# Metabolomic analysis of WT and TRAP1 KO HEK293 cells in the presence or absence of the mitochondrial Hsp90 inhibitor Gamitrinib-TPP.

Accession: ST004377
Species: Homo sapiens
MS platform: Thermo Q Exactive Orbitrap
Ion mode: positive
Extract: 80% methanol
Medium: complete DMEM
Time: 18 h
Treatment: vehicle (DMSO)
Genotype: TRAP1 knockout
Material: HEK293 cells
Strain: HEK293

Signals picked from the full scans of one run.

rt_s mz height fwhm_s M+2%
427 243.170 3.1e4 13 -
427 332.045 2.5e4 18 -
427 370.154 2.4e4 10 -
427 166.102 2.0e4 13 -
427 136.089 1.9e4 51 -
428 148.097 9.8e4 14 -
428 174.112 4.2e4 35 -
428 160.097 3.7e4 21 -
428 134.027 3.5e4 14 -
428 357.109 3.5e4 12 -
428 173.078 2.0e4 15 -
428 233.149 1.8e4 9 -
428 439.112 1.8e4 8 -
429 376.154 3.0e4 8 -
429 172.096 2.6e4 26 -
429 231.084 2.5e4 62 -
429 245.149 2.4e4 20 -
429 134.060 2.1e4 49 -
429 177.991 2.0e4 8 -
429 151.062 1.9e4 10 -
431 132.096 2.2e5 17 -
431 363.126 1.1e5 10 -
431 152.070 8.1e4 12 -
431 164.071 3.9e4 17 -
431 335.127 2.2e4 8 -
431 168.077 1.7e4 46 -
432 133.099 1.9e5 6 -
432 199.001 1.2e5 5 -
432 200.176 7.0e4 16 -
432 200.996 5.4e4 4 -
432 175.119 4.9e4 25 -
432 154.061 2.3e4 48 -
432 251.068 2.2e4 30 -
432 185.092 1.8e4 69 -
432 185.128 1.6e4 15 -
432 164.067 1.5e4 12 -
433 119.089 2.3e5 5 -
433 106.086 1.2e5 17 -
433 475.986 2.7e4 9 -
433 348.174 2.7e4 14 -
